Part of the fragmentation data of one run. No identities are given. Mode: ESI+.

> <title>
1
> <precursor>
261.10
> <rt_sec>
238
m/z | интенсивность
153.967 | 2
171.999 | 3
172.925 | 4
174.040 | 4
178.129 | 3
186.069 | 2
187.019 | 5
188.101 | 2
190.157 | 3
199.999 | 4
201.039 | 3
203.071 | 3
214.063 | 3
215.019 | 19
215.965 | 8
217.197 | 10
218.102 | 5
218.984 | 100
224.210 | 2
225.119 | 6
226.038 | 2
228.837 | 4
230.772 | 3
233.036 | 7
242.095 | 14
243.024 | 57
243.990 | 17
251.286 | 3
//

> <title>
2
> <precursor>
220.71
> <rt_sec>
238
m/z | интенсивность
133.073 | 3
139.014 | 3
145.974 | 3
147.117 | 4
147.970 | 4
149.094 | 3
159.189 | 3
159.992 | 4
160.995 | 9
162.009 | 4
162.947 | 5
164.937 | 3
173.995 | 22
175.025 | 77
176.014 | 10
177.060 | 15
178.022 | 14
179.022 | 11
180.038 | 2
184.057 | 15
188.023 | 3
189.010 | 2
191.052 | 3
192.037 | 11
193.088 | 8
202.045 | 100
202.992 | 69
204.133 | 9
//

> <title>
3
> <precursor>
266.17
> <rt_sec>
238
m/z | интенсивность
136.101 | 2
148.196 | 1
154.119 | 1
164.213 | 1
178.204 | 2
188.213 | 2
191.951 | 2
193.932 | 3
202.105 | 3
204.091 | 5
204.994 | 2
206.034 | 10
207.170 | 2
207.967 | 3
210.171 | 3
220.223 | 13
221.135 | 5
222.103 | 8
222.970 | 2
224.132 | 2
230.073 | 9
234.062 | 1
238.067 | 6
248.108 | 100
249.104 | 12
251.065 | 4
257.209 | 1
257.767 | 5
//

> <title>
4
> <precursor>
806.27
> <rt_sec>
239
m/z | интенсивность
390.360 | 22
406.179 | 13
419.135 | 11
422.431 | 12
464.265 | 15
493.880 | 14
502.158 | 18
561.679 | 18
585.322 | 17
591.279 | 22
648.500 | 11
680.997 | 17
705.447 | 13
706.001 | 13
707.097 | 16
724.987 | 11
725.812 | 35
726.434 | 14
733.250 | 15
744.128 | 13
761.842 | 23
762.374 | 30
770.108 | 28
779.363 | 14
786.015 | 31
787.532 | 29
788.116 | 100
788.979 | 50
//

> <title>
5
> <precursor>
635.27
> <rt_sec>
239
m/z | интенсивность
275.198 | 3
311.146 | 3
325.224 | 5
331.213 | 4
408.695 | 3
453.488 | 4
466.126 | 4
485.207 | 4
502.987 | 7
516.237 | 4
543.110 | 4
545.217 | 4
555.101 | 7
571.096 | 4
573.383 | 6
574.167 | 7
589.065 | 8
591.170 | 16
591.732 | 3
592.350 | 11
598.807 | 12
599.464 | 6
600.217 | 7
604.234 | 4
616.475 | 6
617.123 | 100
618.034 | 17
625.697 | 5
//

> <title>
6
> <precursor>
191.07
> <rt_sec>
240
m/z | интенсивность
69.038 | 4
95.069 | 3
96.084 | 2
107.072 | 2
110.138 | 2
116.152 | 3
119.005 | 5
119.848 | 6
122.067 | 3
125.140 | 2
130.074 | 5
130.913 | 12
134.933 | 15
140.040 | 3
140.984 | 4
144.941 | 38
146.006 | 26
146.925 | 7
147.998 | 6
148.955 | 10
159.155 | 6
160.029 | 6
163.006 | 40
164.162 | 14
173.010 | 100
174.036 | 21
175.795 | 9
177.067 | 6
//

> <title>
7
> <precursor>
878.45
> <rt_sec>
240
m/z | интенсивность
315.207 | 57
352.335 | 22
353.051 | 23
365.272 | 32
381.057 | 24
388.460 | 33
429.350 | 24
461.864 | 30
492.364 | 21
506.177 | 16
507.157 | 31
577.403 | 20
643.674 | 20
656.400 | 34
728.168 | 16
734.147 | 21
744.145 | 29
780.314 | 28
786.261 | 38
816.108 | 43
834.169 | 30
838.675 | 22
842.224 | 51
843.069 | 49
859.737 | 65
860.419 | 100
861.297 | 21
869.082 | 39
//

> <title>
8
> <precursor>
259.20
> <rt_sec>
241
m/z | интенсивность
111.924 | 91
129.971 | 5
138.021 | 11
156.009 | 3
161.088 | 3
171.064 | 7
171.973 | 7
176.927 | 4
182.034 | 3
189.104 | 8
197.073 | 4
197.959 | 4
199.105 | 6
199.940 | 19
213.034 | 23
214.011 | 14
215.081 | 12
216.069 | 7
217.037 | 4
222.951 | 12
226.938 | 3
229.092 | 4
231.033 | 13
232.011 | 5
240.155 | 4
241.008 | 100
242.013 | 48
244.146 | 3
//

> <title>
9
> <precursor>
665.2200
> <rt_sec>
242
m/z | интенсивность
490.223 | 4
538.860 | 6
548.038 | 5
556.223 | 4
566.059 | 3
566.889 | 3
575.089 | 4
584.504 | 5
585.085 | 5
589.454 | 4
592.492 | 3
601.907 | 4
603.219 | 4
605.127 | 4
611.000 | 4
611.919 | 3
619.972 | 4
621.084 | 12
622.420 | 4
629.085 | 17
629.927 | 3
636.930 | 7
644.306 | 5
644.868 | 3
646.174 | 3
647.028 | 100
647.996 | 16
655.878 | 5
//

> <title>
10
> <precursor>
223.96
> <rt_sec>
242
m/z | интенсивность
110.042 | 4
135.981 | 3
138.048 | 4
149.107 | 3
149.975 | 4
150.931 | 3
160.078 | 3
161.083 | 4
161.999 | 4
162.969 | 7
164.067 | 17
164.994 | 5
166.068 | 4
177.063 | 11
178.080 | 23
179.008 | 15
180.096 | 15
181.003 | 6
182.053 | 5
183.028 | 4
188.078 | 4
189.167 | 5
195.137 | 5
196.117 | 5
205.030 | 69
205.931 | 100
206.984 | 15
214.854 | 4
//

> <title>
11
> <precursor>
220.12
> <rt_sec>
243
m/z | интенсивность
71.883 | 3
116.072 | 3
145.995 | 2
147.004 | 2
159.961 | 2
161.093 | 2
162.123 | 1
163.988 | 1
165.108 | 1
174.006 | 13
175.092 | 2
175.965 | 5
177.072 | 3
178.017 | 6
184.059 | 18
188.159 | 3
189.016 | 2
191.059 | 3
192.002 | 4
202.067 | 100
203.066 | 4
205.254 | 1
211.199 | 1
//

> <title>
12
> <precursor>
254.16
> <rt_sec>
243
m/z | интенсивность
111.939 | 1
137.937 | 1
161.028 | 1
162.132 | 1
165.991 | 2
168.097 | 2
169.942 | 1
175.972 | 2
182.128 | 2
190.079 | 1
191.093 | 2
191.988 | 3
193.123 | 1
194.061 | 7
195.115 | 3
207.131 | 1
208.056 | 12
209.045 | 100
209.974 | 7
210.965 | 1
212.016 | 3
218.115 | 3
218.951 | 2
222.090 | 2
226.069 | 4
235.150 | 10
236.110 | 63
237.012 | 10
//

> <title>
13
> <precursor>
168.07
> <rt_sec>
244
m/z | интенсивность
84.041 | 2
86.058 | 1
98.039 | 8
99.962 | 5
108.007 | 3
110.109 | 1
111.001 | 4
111.972 | 10
122.038 | 10
123.024 | 3
124.087 | 8
125.077 | 4
125.957 | 100
127.121 | 3
135.988 | 13
138.085 | 6
139.889 | 15
141.117 | 1
149.974 | 68
150.956 | 17
159.183 | 2
//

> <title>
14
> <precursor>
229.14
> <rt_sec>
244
m/z | интенсивность
69.934 | 4
86.081 | 1
111.102 | 3
115.957 | 27
125.975 | 1
128.911 | 13
141.121 | 3
142.035 | 3
146.961 | 13
156.107 | 2
157.103 | 2
165.043 | 3
167.029 | 2
169.049 | 3
169.932 | 4
173.054 | 2
183.114 | 15
184.071 | 6
185.082 | 7
187.131 | 4
193.105 | 8
194.212 | 2
197.121 | 4
200.092 | 1
201.002 | 9
208.149 | 1
210.952 | 100
212.002 | 18
//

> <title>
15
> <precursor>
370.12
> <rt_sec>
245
m/z | интенсивность
194.028 | 2
244.170 | 2
264.095 | 2
281.132 | 4
282.976 | 2
290.217 | 2
291.267 | 3
306.071 | 2
307.099 | 5
308.078 | 9
309.161 | 3
309.988 | 4
311.235 | 2
316.148 | 3
323.149 | 6
323.971 | 12
325.178 | 11
326.116 | 11
327.194 | 3
328.128 | 2
332.999 | 6
334.108 | 14
335.088 | 6
338.235 | 2
342.034 | 3
351.104 | 40
352.085 | 100
353.011 | 23
//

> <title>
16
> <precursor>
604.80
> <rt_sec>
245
m/z | интенсивность
426.342 | 4
459.089 | 3
487.427 | 4
504.577 | 4
506.922 | 5
512.704 | 3
523.901 | 5
525.049 | 5
532.985 | 9
541.068 | 8
542.176 | 3
543.077 | 17
544.176 | 4
545.079 | 3
550.074 | 3
551.091 | 16
558.931 | 8
559.625 | 4
560.235 | 23
561.197 | 17
562.358 | 4
568.274 | 10
569.090 | 19
569.957 | 4
585.394 | 4
585.998 | 100
587.105 | 85
588.193 | 9
//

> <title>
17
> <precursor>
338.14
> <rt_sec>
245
m/z | интенсивность
196.035 | 2
206.167 | 2
220.091 | 2
233.999 | 2
236.119 | 3
250.176 | 3
252.195 | 3
258.150 | 2
264.048 | 4
266.188 | 2
274.009 | 6
276.126 | 5
277.049 | 4
278.071 | 4
279.036 | 2
292.180 | 17
293.118 | 11
294.229 | 12
295.255 | 3
296.106 | 2
302.114 | 11
303.007 | 5
306.213 | 4
309.138 | 2
310.049 | 2
319.186 | 8
320.109 | 100
321.168 | 28
//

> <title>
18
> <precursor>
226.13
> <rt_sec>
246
m/z | интенсивность
126.073 | 2
128.046 | 2
140.128 | 1
147.171 | 2
149.182 | 2
152.060 | 2
153.973 | 2
155.950 | 1
162.084 | 2
162.917 | 1
164.087 | 3
166.091 | 8
166.913 | 3
168.058 | 10
170.053 | 2
180.046 | 14
180.975 | 4
181.932 | 3
182.856 | 2
184.090 | 3
184.954 | 1
190.051 | 4
194.106 | 2
196.212 | 3
198.178 | 8
208.038 | 100
209.049 | 25
211.201 | 1
//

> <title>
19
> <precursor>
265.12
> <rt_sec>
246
m/z | интенсивность
149.149 | 1
166.008 | 1
167.059 | 1
174.990 | 2
176.104 | 1
177.135 | 1
179.020 | 2
181.151 | 1
191.139 | 2
192.077 | 1
193.018 | 3
203.052 | 3
204.086 | 3
204.909 | 5
206.150 | 2
219.055 | 12
220.157 | 3
221.088 | 18
222.187 | 3
223.057 | 3
229.148 | 7
229.936 | 1
233.112 | 3
235.070 | 4
237.035 | 7
245.955 | 3
247.067 | 100
248.064 | 10
//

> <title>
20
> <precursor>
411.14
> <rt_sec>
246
m/z | интенсивность
255.212 | 1
293.224 | 1
305.212 | 3
311.044 | 2
321.139 | 1
329.030 | 2
331.153 | 2
337.259 | 1
347.133 | 6
348.169 | 1
349.030 | 8
350.138 | 4
350.997 | 3
352.221 | 2
357.208 | 1
364.076 | 2
364.973 | 13
366.127 | 4
367.088 | 9
374.696 | 3
375.238 | 17
376.122 | 4
379.136 | 3
383.152 | 2
392.069 | 5
393.068 | 100
393.945 | 19
402.740 | 1
//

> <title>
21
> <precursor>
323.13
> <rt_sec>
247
m/z | интенсивность
146.055 | 2
215.973 | 2
219.186 | 2
220.014 | 2
233.068 | 2
235.037 | 2
243.018 | 3
245.007 | 2
249.155 | 2
250.163 | 2
259.037 | 4
261.181 | 4
262.101 | 4
263.130 | 5
264.228 | 2
275.152 | 2
277.078 | 15
278.018 | 5
279.162 | 16
280.033 | 2
281.115 | 2
287.047 | 9
288.094 | 4
291.232 | 3
293.313 | 2
295.013 | 5
305.097 | 100
306.040 | 18
//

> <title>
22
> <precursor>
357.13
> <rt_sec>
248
m/z | интенсивность
227.171 | 2
231.223 | 1
257.038 | 1
267.980 | 2
269.315 | 2
275.136 | 2
276.923 | 2
279.166 | 2
292.975 | 3
294.143 | 2
295.053 | 5
296.062 | 3
297.114 | 3
297.978 | 3
303.181 | 2
310.172 | 3
311.077 | 12
312.130 | 4
313.106 | 5
315.090 | 2
320.007 | 2
321.111 | 14
321.990 | 4
325.170 | 2
329.051 | 3
338.163 | 11
339.065 | 100
340.045 | 22
//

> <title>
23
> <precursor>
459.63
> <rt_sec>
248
m/z | интенсивность
289.195 | 3
299.129 | 3
316.085 | 3
337.119 | 3
371.162 | 2
377.179 | 2
379.241 | 3
388.242 | 3
395.020 | 5
396.256 | 3
397.062 | 6
398.053 | 3
400.191 | 5
405.013 | 4
406.187 | 3
413.131 | 11
414.090 | 10
415.226 | 16
416.141 | 14
423.014 | 16
424.046 | 14
425.083 | 10
436.509 | 3
440.434 | 4
441.034 | 100
442.069 | 83
442.988 | 12
451.117 | 3
//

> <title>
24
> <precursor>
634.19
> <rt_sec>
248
m/z | интенсивность
365.372 | 4
460.064 | 5
526.240 | 4
529.245 | 4
536.866 | 4
538.387 | 8
542.131 | 4
554.129 | 3
563.123 | 3
567.340 | 6
570.250 | 4
572.071 | 14
573.332 | 4
580.143 | 4
581.142 | 4
582.395 | 6
588.191 | 7
589.168 | 9
590.030 | 24
590.656 | 3
597.118 | 5
597.768 | 18
598.334 | 25
599.105 | 8
612.291 | 5
615.300 | 11
616.184 | 100
617.212 | 28
//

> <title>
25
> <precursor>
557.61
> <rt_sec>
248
m/z | интенсивность
324.847 | 4
378.377 | 2
413.308 | 3
423.307 | 2
426.803 | 3
449.372 | 3
458.320 | 4
460.131 | 3
468.303 | 3
477.195 | 7
492.966 | 5
494.132 | 11
495.145 | 7
496.025 | 14
498.178 | 5
503.189 | 9
511.206 | 7
512.221 | 4
513.162 | 14
514.108 | 10
520.953 | 15
521.980 | 17
522.840 | 6
527.221 | 2
539.086 | 100
540.076 | 77
541.223 | 12
548.039 | 4
//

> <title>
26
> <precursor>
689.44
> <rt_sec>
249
m/z | интенсивность
293.355 | 6
347.040 | 5
358.076 | 5
408.011 | 4
420.246 | 5
421.038 | 6
460.559 | 4
488.001 | 10
503.931 | 4
507.870 | 5
531.252 | 7
540.180 | 7
547.196 | 5
574.196 | 4
606.145 | 4
607.131 | 5
616.863 | 7
618.286 | 6
627.257 | 14
638.793 | 5
645.108 | 15
646.148 | 7
653.052 | 19
654.181 | 11
671.003 | 100
672.167 | 53
673.118 | 15
680.097 | 8
//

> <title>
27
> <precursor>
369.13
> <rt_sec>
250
m/z | интенсивность
261.241 | 1
280.169 | 1
281.122 | 3
283.125 | 2
287.893 | 2
289.157 | 2
290.082 | 2
291.114 | 2
305.088 | 2
306.231 | 2
307.136 | 5
308.173 | 4
309.162 | 3
310.171 | 3
311.319 | 2
315.190 | 1
322.124 | 3
323.011 | 10
324.148 | 7
325.087 | 7
326.143 | 2
332.068 | 1
333.047 | 11
333.946 | 2
337.181 | 2
350.124 | 24
351.101 | 100
352.098 | 19
//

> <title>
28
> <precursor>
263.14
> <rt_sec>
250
m/z | интенсивность
160.024 | 2
161.053 | 2
174.040 | 2
174.964 | 2
176.098 | 2
188.104 | 3
190.006 | 4
192.174 | 2
199.145 | 5
201.140 | 4
202.068 | 4
203.137 | 4
204.068 | 2
205.191 | 2
216.113 | 3
217.038 | 46
218.036 | 12
219.189 | 18
220.091 | 8
221.086 | 3
227.066 | 5
233.034 | 2
234.120 | 2
235.141 | 5
236.177 | 2
244.130 | 5
245.067 | 100
246.073 | 29
//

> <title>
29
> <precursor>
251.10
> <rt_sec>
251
m/z | интенсивность
139.135 | 2
150.026 | 2
152.065 | 2
161.078 | 4
161.979 | 2
163.058 | 1
177.020 | 1
188.128 | 3
189.165 | 15
190.059 | 4
191.057 | 4
192.077 | 3
193.069 | 1
204.040 | 3
205.002 | 11
205.940 | 7
207.124 | 16
215.137 | 5
219.127 | 4
220.099 | 2
221.069 | 2
223.183 | 7
232.119 | 18
233.031 | 100
234.059 | 12
236.031 | 3
241.263 | 2
241.949 | 2
//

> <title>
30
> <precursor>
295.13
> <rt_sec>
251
m/z | интенсивность
177.050 | 1
182.041 | 2
193.022 | 2
207.098 | 2
208.150 | 4
215.055 | 1
221.109 | 2
222.275 | 2
231.054 | 3
232.105 | 2
233.144 | 7
234.040 | 6
235.050 | 5
236.070 | 2
248.186 | 2
249.036 | 12
250.083 | 6
251.083 | 12
252.144 | 1
258.184 | 2
259.179 | 9
260.116 | 2
263.253 | 1
265.181 | 2
267.074 | 6
276.163 | 11
277.043 | 100
278.044 | 11
//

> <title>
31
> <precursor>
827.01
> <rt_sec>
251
m/z | интенсивность
392.135 | 14
423.219 | 11
434.122 | 10
438.315 | 18
457.928 | 10
502.282 | 27
516.290 | 15
529.422 | 17
612.233 | 12
639.515 | 13
650.319 | 11
671.807 | 27
674.088 | 13
711.489 | 11
719.335 | 10
728.082 | 19
728.918 | 33
753.353 | 12
765.175 | 14
782.239 | 23
783.264 | 30
790.043 | 57
793.525 | 23
796.163 | 30
807.324 | 18
808.103 | 100
808.928 | 40
810.496 | 22
//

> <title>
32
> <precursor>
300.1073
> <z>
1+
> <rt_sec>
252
m/z | интенсивность
124.066 | 1
170.149 | 1
182.086 | 1
196.133 | 1
220.092 | 3
222.114 | 1
226.084 | 2
228.118 | 3
235.229 | 1
236.045 | 2
238.000 | 3
239.139 | 2
240.059 | 3
241.085 | 2
246.149 | 4
253.148 | 2
254.107 | 5
255.270 | 2
256.098 | 3
257.214 | 1
258.073 | 2
263.113 | 2
264.112 | 16
271.216 | 1
272.059 | 2
281.155 | 16
282.051 | 100
283.009 | 8
//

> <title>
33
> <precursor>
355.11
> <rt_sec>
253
m/z | интенсивность
182.094 | 2
251.090 | 3
263.121 | 2
265.088 | 1
266.040 | 2
266.962 | 1
273.926 | 2
281.061 | 1
282.883 | 2
291.077 | 4
293.172 | 5
294.104 | 2
295.217 | 4
301.020 | 1
308.105 | 3
309.037 | 16
310.058 | 6
311.046 | 8
312.128 | 2
313.107 | 1
318.045 | 1
318.991 | 13
320.134 | 3
323.064 | 6
327.164 | 2
336.180 | 11
337.070 | 100
338.047 | 17
//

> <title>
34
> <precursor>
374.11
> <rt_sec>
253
m/z | интенсивность
229.118 | 2
256.148 | 2
275.109 | 2
282.095 | 2
283.993 | 2
286.060 | 2
294.114 | 2
296.036 | 2
300.321 | 2
302.218 | 2
310.151 | 4
311.215 | 6
312.053 | 5
313.207 | 3
314.121 | 2
314.939 | 2
327.213 | 3
327.985 | 12
329.089 | 4
330.101 | 15
338.047 | 12
339.053 | 17
345.041 | 2
346.243 | 2
355.166 | 22
356.091 | 100
357.056 | 37
364.937 | 4
//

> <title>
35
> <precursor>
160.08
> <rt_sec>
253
m/z | интенсивность
73.994 | 3
74.998 | 2
87.061 | 2
87.967 | 4
98.033 | 3
99.925 | 48
101.132 | 1
101.985 | 7
112.080 | 2
112.945 | 2
114.080 | 20
114.935 | 8
115.930 | 1
116.941 | 1
118.018 | 11
126.867 | 3
127.970 | 10
132.034 | 8
141.928 | 100
143.019 | 9
145.091 | 4
//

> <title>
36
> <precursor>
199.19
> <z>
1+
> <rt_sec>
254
m/z | интенсивность
81.058 | 5
83.061 | 4
85.965 | 11
92.933 | 6
95.043 | 4
97.022 | 6
97.978 | 6
107.973 | 5
108.975 | 4
109.962 | 4
112.034 | 3
124.070 | 3
129.062 | 5
135.106 | 3
138.015 | 4
139.093 | 9
140.132 | 4
153.009 | 12
154.053 | 6
155.024 | 5
155.993 | 3
156.935 | 8
157.983 | 21
163.035 | 15
171.166 | 11
181.030 | 100
181.986 | 23
190.099 | 7
//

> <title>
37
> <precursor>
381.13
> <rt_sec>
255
m/z | интенсивность
196.926 | 1
276.149 | 2
277.167 | 2
283.772 | 1
291.041 | 2
293.123 | 2
294.099 | 2
301.090 | 2
307.203 | 1
309.177 | 3
317.207 | 3
318.303 | 1
319.082 | 6
320.239 | 2
321.255 | 2
322.041 | 1
334.142 | 1
334.938 | 13
336.156 | 5
337.134 | 10
338.389 | 1
345.177 | 13
346.093 | 4
349.191 | 1
353.190 | 2
363.104 | 100
364.042 | 16
372.230 | 1
//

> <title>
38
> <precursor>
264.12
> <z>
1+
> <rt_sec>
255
m/z | интенсивность
157.998 | 3
159.980 | 2
174.223 | 3
176.128 | 3
179.100 | 2
188.146 | 8
190.081 | 2
191.054 | 3
192.075 | 3
200.110 | 2
202.143 | 4
202.955 | 2
204.215 | 11
205.021 | 4
206.135 | 6
218.137 | 15
219.107 | 4
220.188 | 45
220.988 | 3
222.182 | 3
228.158 | 6
232.125 | 2
233.033 | 2
234.162 | 3
236.105 | 6
246.040 | 100
247.046 | 17
249.094 | 2
//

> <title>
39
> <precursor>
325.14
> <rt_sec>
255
m/z | интенсивность
212.032 | 2
213.139 | 1
219.252 | 1
235.120 | 3
237.027 | 2
238.098 | 2
242.900 | 1
244.782 | 1
251.109 | 2
261.141 | 2
262.183 | 2
263.152 | 8
264.076 | 4
265.145 | 5
266.094 | 1
266.979 | 2
268.195 | 36
269.148 | 44
279.035 | 12
280.087 | 5
281.181 | 9
283.175 | 1
289.098 | 13
290.222 | 2
295.044 | 1
296.990 | 4
307.061 | 100
308.023 | 23
//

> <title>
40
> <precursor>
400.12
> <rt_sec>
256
m/z | интенсивность
214.185 | 2
257.163 | 1
268.151 | 2
272.186 | 2
286.315 | 3
298.209 | 2
313.080 | 2
318.306 | 2
322.983 | 3
326.297 | 2
328.228 | 1
336.145 | 3
338.175 | 7
339.185 | 3
340.108 | 4
346.026 | 2
346.904 | 2
354.022 | 13
355.063 | 3
356.225 | 8
357.156 | 3
364.065 | 17
365.082 | 10
372.099 | 2
381.311 | 4
382.084 | 100
383.129 | 21
391.181 | 3
//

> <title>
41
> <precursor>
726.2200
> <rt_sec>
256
m/z | интенсивность
354.240 | 15
355.304 | 6
384.232 | 6
386.409 | 6
417.248 | 7
469.088 | 6
492.314 | 9
513.230 | 6
554.530 | 6
602.201 | 13
610.060 | 5
624.135 | 9
644.167 | 9
647.315 | 19
650.237 | 6
653.887 | 12
664.267 | 8
665.958 | 9
666.677 | 7
672.238 | 5
673.104 | 11
682.301 | 25
685.732 | 22
690.070 | 13
690.792 | 14
706.815 | 15
708.073 | 100
709.284 | 20
//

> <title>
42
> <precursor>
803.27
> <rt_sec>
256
m/z | интенсивность
256.077 | 23
346.211 | 29
348.211 | 30
373.064 | 17
387.993 | 11
422.258 | 15
438.464 | 15
555.179 | 13
564.001 | 22
571.256 | 13
625.148 | 11
629.318 | 49
631.501 | 11
646.067 | 12
665.930 | 15
667.018 | 15
677.142 | 24
695.445 | 21
715.135 | 15
722.991 | 23
743.007 | 12
748.819 | 12
750.060 | 18
760.318 | 17
767.074 | 51
771.408 | 39
775.336 | 20
785.005 | 100
//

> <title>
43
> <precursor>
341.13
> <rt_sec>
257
m/z | интенсивность
182.138 | 4
223.049 | 1
249.019 | 1
250.154 | 1
251.962 | 2
253.180 | 3
263.065 | 2
269.120 | 2
270.244 | 2
277.038 | 3
278.213 | 2
279.066 | 6
280.061 | 3
281.112 | 5
282.184 | 2
294.126 | 2
295.060 | 13
296.125 | 5
297.098 | 13
298.081 | 1
298.971 | 2
305.041 | 13
306.078 | 2
309.202 | 2
313.179 | 2
322.236 | 11
323.113 | 100
324.063 | 19
//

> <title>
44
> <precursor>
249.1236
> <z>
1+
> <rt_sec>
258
m/z | интенсивность
124.063 | 2
138.124 | 3
150.930 | 3
162.024 | 3
163.147 | 2
164.031 | 3
175.073 | 2
175.987 | 3
187.099 | 3
188.103 | 3
189.140 | 5
192.182 | 2
193.114 | 3
203.009 | 14
204.115 | 8
205.049 | 16
206.091 | 5
207.050 | 4
213.062 | 4
216.900 | 2
219.071 | 5
220.254 | 3
221.091 | 15
222.064 | 2
230.086 | 23
231.055 | 100
232.129 | 18
233.185 | 2
//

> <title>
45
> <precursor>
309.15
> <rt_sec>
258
m/z | интенсивность
176.061 | 3
192.115 | 3
204.142 | 4
208.040 | 4
209.141 | 2
220.097 | 4
222.096 | 3
236.090 | 2
245.082 | 2
246.081 | 4
247.084 | 5
248.165 | 7
249.119 | 7
250.143 | 5
262.068 | 6
263.076 | 13
264.099 | 12
265.019 | 13
266.163 | 3
273.130 | 9
273.997 | 3
278.039 | 3
279.120 | 3
280.152 | 4
281.079 | 4
290.197 | 27
291.120 | 100
292.113 | 25
//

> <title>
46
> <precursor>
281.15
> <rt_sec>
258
m/z | интенсивность
138.162 | 3
163.075 | 3
180.080 | 2
190.008 | 3
190.850 | 2
193.118 | 5
202.005 | 2
203.073 | 2
206.054 | 3
207.107 | 6
217.116 | 3
218.066 | 2
219.058 | 9
220.031 | 4
221.103 | 7
222.092 | 5
223.170 | 3
235.022 | 21
236.082 | 9
237.041 | 20
238.122 | 4
239.118 | 3
245.019 | 12
253.041 | 8
262.123 | 7
263.123 | 100
264.087 | 22
272.157 | 3
//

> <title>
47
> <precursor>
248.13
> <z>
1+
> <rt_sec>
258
m/z | интенсивность
162.160 | 1
163.195 | 1
164.093 | 1
174.195 | 1
175.950 | 2
186.152 | 1
188.096 | 2
190.097 | 1
192.092 | 1
202.128 | 7
204.133 | 6
205.156 | 2
206.089 | 3
212.139 | 1
213.075 | 1
216.112 | 2
218.171 | 1
219.194 | 2
220.146 | 5
230.071 | 100
230.841 | 7
233.094 | 1
238.995 | 2
//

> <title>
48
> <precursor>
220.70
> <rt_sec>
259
m/z | интенсивность
136.022 | 5
136.921 | 3
146.006 | 5
148.191 | 3
149.048 | 4
156.072 | 4
160.042 | 3
161.044 | 14
162.140 | 8
162.872 | 2
164.214 | 3
164.949 | 4
166.107 | 3
170.195 | 3
174.031 | 13
175.012 | 13
176.041 | 10
176.985 | 19
177.958 | 16
178.986 | 9
184.147 | 2
188.148 | 6
188.973 | 2
191.980 | 13
193.081 | 12
202.065 | 63
203.052 | 100
203.991 | 11
//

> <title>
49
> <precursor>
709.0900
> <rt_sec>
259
m/z | интенсивность
304.975 | 6
325.264 | 9
343.126 | 7
354.085 | 8
411.101 | 7
418.278 | 8
463.426 | 7
505.237 | 7
577.445 | 9
593.403 | 10
601.127 | 12
603.974 | 6
629.189 | 19
635.411 | 10
646.248 | 6
654.733 | 8
656.177 | 11
657.425 | 11
664.453 | 11
665.110 | 23
672.439 | 7
673.011 | 29
673.632 | 12
677.354 | 14
690.178 | 68
691.089 | 100
691.893 | 7
699.797 | 7
//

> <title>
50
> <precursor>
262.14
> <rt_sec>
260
m/z | интенсивность
162.208 | 3
164.102 | 4
169.980 | 3
174.119 | 5
175.982 | 3
178.135 | 3
190.086 | 6
200.200 | 6
201.967 | 9
203.114 | 6
204.047 | 8
205.229 | 3
206.145 | 5
216.019 | 36
217.113 | 13
218.002 | 23
219.176 | 8
219.933 | 24
226.038 | 13
226.914 | 4
230.071 | 8
230.901 | 5
233.190 | 4
234.073 | 13
244.118 | 100
244.992 | 41
247.176 | 4
252.790 | 6
//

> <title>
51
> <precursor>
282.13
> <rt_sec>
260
m/z | интенсивность
176.126 | 3
178.096 | 4
180.039 | 2
191.028 | 5
194.175 | 4
204.171 | 3
206.132 | 3
208.075 | 5
210.202 | 3
218.108 | 5
219.159 | 4
220.158 | 6
222.058 | 14
223.137 | 3
224.134 | 9
236.083 | 43
237.108 | 9
238.069 | 15
239.103 | 3
240.097 | 4
245.249 | 3
246.106 | 9
247.104 | 4
250.216 | 3
254.020 | 6
263.120 | 20
264.124 | 100
264.996 | 11
//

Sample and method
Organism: Ircinia campana
MS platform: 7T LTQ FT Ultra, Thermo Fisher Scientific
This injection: method: reverse phase LC, positive ESI, FT-ICR; treatment: inhalant reef water; material: seawater dissolved organic matter extract; setting: near-shore hard bottom reef
Title: MetaboLights MTBLS281 - GNPS Sponge exhalent seawater contains a unique chemical profile of dissolved organic matter
